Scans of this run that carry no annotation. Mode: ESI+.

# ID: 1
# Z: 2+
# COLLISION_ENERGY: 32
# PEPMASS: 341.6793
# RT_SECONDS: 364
70.029/2
86.096/42
87.056/2
88.039/9
98.024/2
100.039/2
110.071/35
138.091/3
141.066/2
141.102/9
155.118/2
156.077/84
156.102/8
157.081/3
158.093/5
159.075/2
183.113/10
184.096/3
186.087/5
201.123/100
202.126/4
229.118/8
251.151/3
269.160/11
299.169/2
437.216/4
454.240/10
455.227/14

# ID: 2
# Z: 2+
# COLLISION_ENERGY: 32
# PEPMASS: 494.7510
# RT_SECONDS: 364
70.066/7
72.081/20
84.045/7
84.080/5
86.096/4
102.055/8
110.071/9
115.086/3
120.081/4
129.103/7
141.102/5
142.087/11
156.102/18
183.113/3
184.097/3
201.123/100
202.126/6
229.118/34
239.150/4
259.094/3
328.184/4
380.694/4
416.177/3
532.272/18
661.316/13
662.313/4
760.386/41
761.377/11

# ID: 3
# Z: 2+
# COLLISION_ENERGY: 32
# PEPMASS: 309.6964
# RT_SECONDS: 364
84.045/22
84.081/44
101.072/10
110.071/23
130.050/6
130.087/11
147.077/6
156.077/10
208.883/5
218.866/7
255.178/11
256.186/21
256.687/6
262.898/6
264.183/22
264.683/5
278.181/61
278.679/19
286.694/5
287.186/20
287.693/6
300.681/11
309.696/100
316.236/5
334.234/28
426.280/8
463.318/6
489.311/7

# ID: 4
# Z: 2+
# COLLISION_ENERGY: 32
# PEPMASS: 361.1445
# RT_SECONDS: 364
86.096/20
110.071/100
120.080/6
156.077/26
201.123/7
207.115/8
208.115/7
215.080/10
223.596/14
224.093/6
237.592/8
238.085/7
246.598/21
247.092/12
271.623/7
280.136/24
280.639/6
294.134/13
294.628/15
303.139/82
303.638/33
304.137/7
308.132/5
337.650/6
338.096/8
351.650/6
352.146/8
583.247/9

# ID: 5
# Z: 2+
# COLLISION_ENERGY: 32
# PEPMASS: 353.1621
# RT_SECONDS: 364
86.096/17
87.055/10
88.039/6
110.071/66
111.074/4
156.077/100
157.079/5
158.092/6
178.058/9
186.088/6
201.124/49
229.117/14
269.160/10
293.159/4
295.153/5
339.163/7
340.197/5
343.160/16
344.160/5
406.242/4
408.189/6
414.196/17
415.196/5
476.216/6
521.271/9
549.265/6
682.351/9
683.347/5

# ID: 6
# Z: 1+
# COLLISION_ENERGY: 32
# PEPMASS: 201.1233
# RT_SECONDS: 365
69.070/2
70.029/1
73.028/9
84.960/2
85.039/3
86.023/1
86.096/100
88.039/8
96.081/6
98.024/12
100.039/14
110.097/2
113.108/7
127.050/2
128.035/1
138.092/16
141.064/1
141.102/39
142.050/2
142.087/5
155.039/1
155.116/2
156.102/46
159.013/3
173.049/5
183.113/13
184.097/12
201.120/58

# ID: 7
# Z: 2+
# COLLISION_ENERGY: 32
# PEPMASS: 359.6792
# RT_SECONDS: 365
60.045/9
84.045/4
86.097/6
87.055/11
101.071/9
110.071/24
120.081/45
144.081/8
156.077/47
157.080/2
162.091/15
173.128/12
201.124/4
207.113/100
208.116/9
220.119/4
221.103/6
235.107/11
248.112/5
249.098/11
266.126/8
267.109/16
284.134/7
329.184/2
350.675/5
397.219/3
484.250/21
485.253/4

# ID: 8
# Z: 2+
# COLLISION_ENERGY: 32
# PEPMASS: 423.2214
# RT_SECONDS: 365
70.065/4
72.081/39
88.040/4
110.072/5
112.088/3
115.087/3
127.087/9
142.086/12
169.098/5
175.120/3
183.114/3
187.108/100
188.111/5
201.124/12
215.103/25
229.118/8
239.150/3
274.189/6
287.134/7
316.175/8
403.230/21
404.232/3
502.294/4
514.250/3
532.273/19
533.276/2
631.343/31
632.337/6

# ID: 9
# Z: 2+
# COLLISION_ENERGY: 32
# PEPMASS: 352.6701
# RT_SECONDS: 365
86.097/11
87.055/9
88.039/4
110.071/68
156.077/84
157.080/4
158.091/4
178.059/7
186.087/6
201.124/35
229.118/11
269.160/10
295.156/6
327.161/3
334.148/7
339.161/5
340.185/4
343.161/16
352.670/100
408.185/6
414.194/16
476.227/5
521.263/8
527.281/4
549.267/6
567.310/5
682.349/9
683.355/3

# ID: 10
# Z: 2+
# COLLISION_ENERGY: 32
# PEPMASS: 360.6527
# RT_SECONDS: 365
60.045/7
86.096/12
101.071/7
110.071/64
120.081/26
121.084/9
156.077/37
157.079/8
162.092/7
207.113/45
208.116/26
223.594/11
235.107/7
237.590/7
238.084/8
246.598/17
249.101/5
267.112/6
280.138/16
294.133/10
294.629/8
303.140/57
303.641/17
308.132/6
338.104/6
360.652/100
485.252/9
583.238/6

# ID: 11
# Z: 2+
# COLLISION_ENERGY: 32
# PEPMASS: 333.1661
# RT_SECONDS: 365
70.029/5
86.096/38
88.039/22
110.071/70
115.050/11
138.091/5
141.066/5
141.102/11
155.118/17
156.077/100
156.101/5
157.080/6
166.087/3
169.061/4
183.113/33
188.071/6
201.123/49
202.127/3
254.150/3
269.161/6
280.131/6
280.647/6
289.158/12
289.653/5
315.646/4
340.199/7
437.214/27
438.216/7

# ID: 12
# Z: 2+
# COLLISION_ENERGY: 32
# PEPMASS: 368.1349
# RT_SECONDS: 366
82.052/8
86.096/36
88.039/12
109.063/9
110.071/100
112.087/7
138.067/6
141.102/8
156.076/46
161.041/8
201.124/35
231.581/25
244.572/10
245.581/12
254.583/31
281.588/14
293.605/12
302.120/9
311.125/26
315.617/6
316.116/12
324.150/17
324.613/13
327.036/6
359.632/16
370.093/8
397.079/14
511.157/7

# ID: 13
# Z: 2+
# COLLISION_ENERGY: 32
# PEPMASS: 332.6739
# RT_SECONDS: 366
69.070/3
70.029/3
86.096/37
88.039/23
110.071/69
115.051/11
138.091/4
141.065/6
141.102/10
155.118/18
156.077/100
156.099/5
157.080/3
166.087/4
183.113/38
201.124/46
211.108/4
269.160/7
280.128/6
280.647/8
289.157/11
289.657/6
315.648/6
319.095/3
324.164/3
324.651/5
340.197/9
437.214/32

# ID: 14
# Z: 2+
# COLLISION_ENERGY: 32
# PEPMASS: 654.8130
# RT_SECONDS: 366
101.072/3
110.071/51
129.102/6
185.166/3
201.122/7
225.099/4
226.084/4
229.119/5
243.109/7
280.131/4
297.156/10
325.150/11
396.228/3
424.221/5
588.296/3
602.295/7
602.796/4
611.300/4
645.808/11
646.304/7
654.815/100
657.293/3
756.366/4
885.406/8
984.476/3
1038.526/3
1066.516/8
1067.531/3

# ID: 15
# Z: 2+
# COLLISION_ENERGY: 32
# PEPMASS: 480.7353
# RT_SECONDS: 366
70.065/3
72.081/36
88.040/2
112.087/3
115.087/2
127.087/9
142.086/12
169.097/7
170.080/2
187.108/100
188.111/5
215.103/35
216.106/2
239.150/6
241.131/3
256.177/2
259.091/3
314.173/2
373.687/6
403.233/3
416.179/4
433.204/4
532.273/32
533.279/5
647.300/22
648.299/4
746.368/23
747.371/6

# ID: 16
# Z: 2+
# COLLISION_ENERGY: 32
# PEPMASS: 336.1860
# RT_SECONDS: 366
107.049/9
110.071/13
119.049/11
121.065/2
123.044/19
147.044/13
156.077/3
160.087/2
165.055/15
222.151/4
272.170/3
281.175/19
281.674/7
290.181/17
290.682/5
304.178/20
304.677/10
313.183/62
313.685/20
327.181/14
327.682/5
334.237/7
336.186/100
352.249/11
353.251/2
461.309/3
507.318/2
516.292/2

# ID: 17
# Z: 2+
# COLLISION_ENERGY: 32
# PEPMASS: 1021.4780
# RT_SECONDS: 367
164.118/47
192.113/7
201.123/11
209.140/100
210.143/8
237.134/57
253.093/23
290.161/8
334.151/31
352.161/36
465.254/9
694.316/25
695.319/7
903.390/11
903.888/8
930.913/7
931.413/7
946.403/12
1012.443/17
1012.939/26
1013.442/16
1096.556/27
1097.550/13
1211.590/9
1348.584/24
1349.583/13
1577.627/7
1805.711/8

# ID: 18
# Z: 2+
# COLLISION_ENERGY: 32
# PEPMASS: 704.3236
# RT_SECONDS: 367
101.071/8
110.072/53
126.055/13
129.102/6
132.102/7
138.053/10
144.065/11
164.118/9
186.076/12
201.124/14
204.087/9
209.140/19
229.119/5
237.135/11
343.161/4
452.246/5
462.245/6
567.277/12
704.329/100
714.333/7
734.726/5
802.081/6
802.418/13
802.752/8
856.432/9
856.773/6
1101.578/5
1171.523/7

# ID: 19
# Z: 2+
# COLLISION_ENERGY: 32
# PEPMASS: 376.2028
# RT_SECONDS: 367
84.044/10
84.081/13
87.056/10
101.071/15
102.055/10
120.081/50
129.102/18
130.087/15
147.113/16
162.091/12
207.113/100
208.116/8
235.106/15
258.146/13
276.159/10
318.306/8
332.683/9
500.274/13
501.274/9
517.298/13

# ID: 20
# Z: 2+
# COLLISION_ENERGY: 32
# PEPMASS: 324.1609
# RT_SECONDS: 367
60.186/7
74.179/7
75.187/8
84.044/8
86.096/16
110.071/80
115.050/9
137.292/8
150.470/9
155.117/19
156.077/100
166.086/19
183.114/20
193.096/10
211.108/32
244.096/17
265.105/89
324.159/49
437.213/20

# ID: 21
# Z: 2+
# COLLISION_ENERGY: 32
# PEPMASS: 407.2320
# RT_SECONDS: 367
64.025/15
70.065/100
72.081/29
74.910/15
76.532/19
84.081/22
86.096/34
87.056/43
88.039/17
110.072/89
114.103/22
132.078/51
153.822/16
194.717/18
203.104/69
226.083/24
239.151/22
243.109/37
256.175/22
363.241/28
390.210/25
472.291/23
571.357/48

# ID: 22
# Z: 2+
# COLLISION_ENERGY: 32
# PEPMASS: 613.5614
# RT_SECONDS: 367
86.096/66
101.070/25
110.072/100
120.081/19
126.055/12
129.102/45
132.102/9
136.076/14
147.076/10
156.077/11
186.080/9
187.144/12
197.129/10
201.122/36
216.100/9
243.133/11
268.161/9
274.093/8
467.907/9
585.292/8
598.298/17
598.555/9
602.556/24
602.814/19
603.042/14
709.635/9
714.035/13
714.371/9

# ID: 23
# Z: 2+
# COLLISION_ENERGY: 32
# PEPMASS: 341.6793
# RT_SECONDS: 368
56.650/5
74.078/5
86.097/34
88.040/11
110.071/39
141.103/11
156.077/69
156.103/6
173.080/6
183.114/9
185.437/5
201.124/100
202.128/8
229.118/7
269.164/6
299.177/6
454.242/10

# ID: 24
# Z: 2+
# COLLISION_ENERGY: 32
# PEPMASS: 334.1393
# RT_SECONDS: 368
55.054/16
70.065/17
72.081/100
84.044/40
88.039/25
100.076/16
102.054/28
110.071/12
127.085/15
130.050/12
142.085/18
156.076/17
187.107/46
188.071/40
233.601/10
239.149/10
254.612/34
255.113/14
263.617/23
275.461/11
284.457/13
295.133/16
318.141/16
334.143/13
340.641/14
370.653/13
392.655/11
435.185/11

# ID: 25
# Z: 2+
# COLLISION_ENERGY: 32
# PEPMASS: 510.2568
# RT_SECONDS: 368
72.081/7
83.060/6
84.044/23
84.081/6
86.096/13
93.045/5
101.071/5
110.071/100
130.067/5
136.076/28
164.118/10
165.055/11
182.081/12
201.124/8
209.140/22
237.134/13
253.093/6
334.152/5
352.161/7
473.708/5
495.485/6
499.741/4
499.986/8
502.730/6
506.985/31
572.599/6
578.274/9
620.967/6

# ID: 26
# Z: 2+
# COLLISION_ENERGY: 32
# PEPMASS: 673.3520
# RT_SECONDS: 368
101.071/3
110.072/6
129.102/36
130.050/6
131.082/15
147.077/8
186.124/9
199.072/3
214.120/5
216.100/3
217.081/3
234.108/10
240.138/3
242.113/13
257.160/3
343.164/3
419.224/4
490.258/6
578.322/4
589.336/3
636.357/5
642.356/6
642.852/4
651.357/100
651.858/46
673.346/42
713.388/4
812.452/3

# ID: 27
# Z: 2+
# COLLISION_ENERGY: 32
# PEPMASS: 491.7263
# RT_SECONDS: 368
70.065/7
72.081/6
84.044/8
84.081/6
86.096/5
101.071/3
102.055/2
110.071/15
120.081/11
129.103/6
136.077/4
187.108/12
215.104/5
239.150/3
362.687/2
369.695/2
403.231/2
427.203/6
427.707/3
434.210/5
447.310/10
451.169/2
483.219/3
491.726/100
520.681/2
532.270/8
960.462/4
961.462/2

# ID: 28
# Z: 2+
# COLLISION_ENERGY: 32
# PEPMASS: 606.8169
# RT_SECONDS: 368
84.044/21
84.081/30
86.096/17
87.056/10
88.039/11
101.072/8
110.072/31
120.081/10
129.102/38
133.061/15
136.075/21
184.108/9
209.093/15
226.120/6
462.299/10
527.287/6
531.280/6
540.787/7
547.304/8
588.793/13
589.296/7
596.805/7
597.307/63
597.807/28
598.305/21
598.806/8
606.817/100
970.479/7

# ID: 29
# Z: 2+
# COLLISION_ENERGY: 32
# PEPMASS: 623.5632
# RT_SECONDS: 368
86.096/100
101.071/13
110.071/56
126.055/6
129.102/25
130.050/13
136.076/21
142.123/8
147.077/20
156.077/18
157.099/7
187.144/28
197.129/19
201.123/10
215.139/17
247.107/11
274.092/6
310.214/8
616.991/7
690.331/7
694.331/7
704.041/10
704.331/11
704.666/6
710.339/6
716.009/17
716.340/22
716.672/9

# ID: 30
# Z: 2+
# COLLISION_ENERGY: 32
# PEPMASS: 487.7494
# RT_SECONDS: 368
70.065/3
84.044/6
86.096/100
87.100/3
88.039/4
106.050/15
110.071/5
120.081/8
129.102/3
186.124/3
201.124/6
219.134/11
254.124/7
271.149/4
322.142/6
364.688/8
378.685/7
400.198/4
444.288/3
478.746/6
528.247/4
571.295/5
626.256/3
643.280/45
644.281/9
756.364/33
757.368/9
869.453/4

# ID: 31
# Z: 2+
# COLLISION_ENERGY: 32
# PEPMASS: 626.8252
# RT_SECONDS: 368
101.072/15
105.066/7
110.071/74
120.081/28
129.068/7
129.102/56
130.050/14
136.076/8
147.077/10
156.077/12
186.125/7
201.123/7
207.124/13
216.100/13
231.114/9
235.118/17
240.137/7
462.299/16
467.913/8
472.311/7
562.051/8
608.318/13
617.311/7
622.061/7
622.318/12
622.564/7
622.820/9
626.822/100

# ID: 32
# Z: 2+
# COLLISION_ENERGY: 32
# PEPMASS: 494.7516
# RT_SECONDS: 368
70.065/30
72.081/27
84.044/28
84.081/22
86.097/18
101.071/10
102.054/11
110.072/40
120.081/40
129.102/23
136.075/11
156.101/18
183.114/5
201.123/100
202.126/9
229.118/39
235.116/7
239.153/6
334.207/8
373.194/9
379.227/24
416.174/5
477.285/7
526.263/7
532.269/15
661.318/17
760.384/41
761.381/10

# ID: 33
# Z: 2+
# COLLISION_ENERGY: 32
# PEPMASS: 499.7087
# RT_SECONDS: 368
70.065/100
84.044/47
84.081/28
86.096/13
89.071/9
101.071/29
110.072/41
115.086/13
129.102/38
136.076/23
183.077/10
183.113/12
195.085/9
200.104/11
226.653/9
261.155/13
367.207/49
452.302/31
480.291/65
481.302/19
490.745/14
490.994/13
491.244/11
558.258/12
602.285/24
602.790/13
646.356/14
664.369/11

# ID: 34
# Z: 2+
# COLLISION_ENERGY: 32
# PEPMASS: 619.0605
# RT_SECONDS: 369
86.096/88
101.071/20
105.066/11
110.071/80
120.081/55
129.102/100
130.050/14
130.105/9
136.075/14
147.076/18
185.165/50
186.124/9
186.168/8
213.159/10
216.097/19
319.139/9
573.538/10
573.790/11
578.289/9
614.302/9
614.557/9
619.055/54
715.095/9
719.346/33
719.601/51
719.854/32
720.104/15
744.375/11

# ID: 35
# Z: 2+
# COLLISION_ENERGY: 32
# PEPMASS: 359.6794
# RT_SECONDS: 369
63.947/57
67.849/59
84.081/100
110.070/70
129.103/71
226.548/51

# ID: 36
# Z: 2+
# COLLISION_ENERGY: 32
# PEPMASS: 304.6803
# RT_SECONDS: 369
60.081/14
61.084/3
76.045/2
76.055/2
81.070/59
82.073/29
83.076/5
84.044/9
85.028/16
86.031/6
87.033/5
99.080/100
100.084/56
101.086/29
130.050/19
141.089/3
142.095/2
144.102/4
145.106/3
146.053/3
147.054/3
148.060/4
159.102/3
160.106/3
161.106/4
244.127/7
245.128/27
415.295/7

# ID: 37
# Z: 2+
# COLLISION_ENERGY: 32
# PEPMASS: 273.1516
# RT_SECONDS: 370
69.070/5
84.045/4
110.071/23
129.073/4
141.074/4
152.077/6
156.076/10
164.077/4
167.089/7
176.095/7
183.105/5
185.100/5
190.092/4
199.097/12
206.106/5
208.104/6
213.108/5
223.134/4
232.139/26
232.642/7
241.144/20
241.646/6
246.142/5
255.141/100
255.643/31
264.146/100
264.649/28
372.220/4

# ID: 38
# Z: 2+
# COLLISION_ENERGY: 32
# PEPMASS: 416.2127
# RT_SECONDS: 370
70.065/3
72.081/36
88.039/3
112.087/3
115.087/3
127.087/9
142.086/11
169.097/6
170.081/3
175.119/4
187.108/100
188.111/6
215.102/26
215.148/2
239.151/7
256.176/3
274.187/12
287.134/7
302.793/2
304.162/2
309.168/3
314.171/2
403.230/37
404.229/5
518.256/14
519.260/2
617.325/22
618.328/5

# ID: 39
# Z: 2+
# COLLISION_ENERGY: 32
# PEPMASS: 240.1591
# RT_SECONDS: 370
55.055/6
69.070/6
84.081/16
86.096/5
102.081/5
113.096/7
129.102/7
144.110/13
151.118/7
156.111/4
165.115/11
166.105/15
173.113/9
187.110/8
200.154/51
200.657/10
204.139/5
209.159/9
213.146/4
222.149/100
222.650/28
226.046/9
227.021/5
229.002/5
231.154/32
231.657/8
345.256/4
382.279/4

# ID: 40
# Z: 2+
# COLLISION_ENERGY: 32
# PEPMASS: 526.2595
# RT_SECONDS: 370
84.081/8
110.071/100
129.102/16
136.075/5
156.077/6
162.103/10
166.061/23
195.085/8
207.124/10
217.109/12
235.119/36
319.140/15
373.196/6
387.193/8
392.186/7
426.712/5
435.721/11
444.726/8
477.731/20
478.231/7
482.723/17
483.221/6
508.741/9
517.262/35
517.759/16
526.258/89
636.323/7
817.397/13

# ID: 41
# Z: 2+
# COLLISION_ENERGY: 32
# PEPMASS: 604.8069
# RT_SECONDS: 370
84.044/13
84.081/53
86.097/11
102.055/9
110.072/11
112.088/7
120.081/6
129.102/100
139.086/7
141.102/6
157.098/8
185.092/8
197.101/8
214.125/8
222.123/12
240.135/16
314.132/5
434.262/7
531.297/5
540.299/9
548.277/8
581.819/7
590.826/35
591.325/17
595.818/27
596.315/15
640.340/7
969.517/8

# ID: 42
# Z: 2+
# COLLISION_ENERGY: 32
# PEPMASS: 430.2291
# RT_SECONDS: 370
70.065/15
72.081/13
83.061/9
84.044/11
84.081/18
110.072/68
116.608/8
129.103/15
156.103/13
166.062/11
176.083/27
201.125/50
221.102/79
229.116/10
248.117/10
249.099/100
267.111/11
396.566/11
631.334/26
714.164/10

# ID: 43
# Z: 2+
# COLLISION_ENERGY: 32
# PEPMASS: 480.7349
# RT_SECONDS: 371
70.065/14
72.081/19
84.044/13
84.081/100
85.084/19
86.097/13
101.108/12
110.072/19
120.081/25
129.102/26
186.124/13
187.107/22
193.171/10
194.172/9
215.102/8
268.127/9
339.161/11
350.232/6
351.238/19
409.165/12
436.326/40
462.296/17
463.287/6
473.911/7
532.281/11
604.821/7
647.295/6
746.357/9

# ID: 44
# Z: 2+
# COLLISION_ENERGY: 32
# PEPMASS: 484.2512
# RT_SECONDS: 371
70.065/19
84.044/59
84.081/14
86.096/100
101.071/34
110.071/60
120.081/58
129.067/11
129.102/18
132.102/17
136.076/10
155.093/16
245.186/15
249.099/11
266.124/18
289.127/20
298.135/12
306.646/18
362.163/26
380.168/9
418.708/8
467.201/12
475.237/14
475.402/23
475.570/19
595.256/15
723.317/40
724.317/12

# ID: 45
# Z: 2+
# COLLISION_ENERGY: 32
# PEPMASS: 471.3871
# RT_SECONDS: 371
70.065/41
84.045/38
84.081/45
86.096/12
101.071/8
102.055/11
105.066/10
110.072/66
120.081/100
121.084/7
129.102/55
136.076/24
165.053/5
166.060/5
176.117/5
182.081/8
186.090/6
207.124/5
216.098/7
222.123/4
235.117/9
240.134/8
319.139/8
387.198/6
477.731/8
526.254/8
599.784/8
604.827/5

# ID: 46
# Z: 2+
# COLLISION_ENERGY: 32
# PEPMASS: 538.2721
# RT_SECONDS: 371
84.044/12
84.081/49
86.096/100
106.050/9
110.071/9
134.575/9
187.109/7
201.124/9
219.135/11
222.148/14
334.237/27
352.248/62
372.668/9
408.247/11
415.212/16
420.698/8
429.209/14
435.321/14
436.303/13
471.750/7
481.327/21
494.358/7
520.342/25
529.260/8
744.328/44
745.321/10
857.415/39
858.402/13

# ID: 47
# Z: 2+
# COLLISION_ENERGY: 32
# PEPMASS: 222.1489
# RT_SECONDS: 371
55.055/3
69.070/1
84.081/7
86.096/2
93.070/2
131.085/2
135.104/2
144.111/3
151.118/2
160.107/1
165.115/3
166.105/3
173.113/5
191.150/2
200.155/8
200.655/2
204.140/2
207.032/8
209.013/2
213.144/9
213.645/2
222.151/16
225.043/100
227.022/9
302.782/1
382.267/1
401.277/2
426.260/1

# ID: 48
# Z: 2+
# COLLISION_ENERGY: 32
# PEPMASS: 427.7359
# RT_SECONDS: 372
69.637/5
70.065/8
72.702/4
84.044/7
84.081/100
85.085/6
86.096/5
110.071/29
129.102/24
136.075/8
147.234/5
170.553/5
195.086/7
302.769/5
410.223/6
418.723/9
419.223/36
427.736/87
504.261/7
545.295/9
708.341/10
726.374/10

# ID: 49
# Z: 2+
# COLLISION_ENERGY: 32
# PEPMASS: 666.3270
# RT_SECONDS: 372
102.055/3
110.071/25
129.102/27
133.061/12
167.090/3
195.088/6
244.094/7
266.161/5
276.155/9
299.201/3
427.263/3
444.288/15
470.237/3
490.215/21
490.719/6
583.796/11
584.290/7
592.802/6
648.331/8
648.816/5
649.336/3
656.817/3
657.323/74
657.824/36
666.330/100
844.420/3
979.404/3
1010.503/2

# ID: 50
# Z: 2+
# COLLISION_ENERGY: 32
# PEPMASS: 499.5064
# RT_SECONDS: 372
70.065/44
72.081/27
84.045/79
84.081/63
86.096/50
101.072/19
110.071/100
120.082/38
129.102/56
130.050/24
133.106/21
172.665/16
201.124/37
209.141/28
237.136/17
247.108/18
302.769/17
321.096/19

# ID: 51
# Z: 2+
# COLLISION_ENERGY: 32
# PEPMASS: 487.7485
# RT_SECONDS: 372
70.065/7
72.081/26
84.045/5
84.081/6
86.097/9
102.055/9
110.072/10
120.081/12
129.103/8
141.103/7
142.087/10
156.102/20
169.098/5
184.098/5
186.124/10
187.105/6
201.124/100
202.128/9
229.118/24
239.151/6
416.178/5
444.287/6
532.273/34
533.272/5
647.304/14
746.370/32
747.375/9
760.371/4

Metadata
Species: Homo sapiens
MS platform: Thermo Q Exactive HF-X Orbitrap
Birth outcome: Not-live birth
Clinical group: normal semen quality
Material: seminal plasma
Sample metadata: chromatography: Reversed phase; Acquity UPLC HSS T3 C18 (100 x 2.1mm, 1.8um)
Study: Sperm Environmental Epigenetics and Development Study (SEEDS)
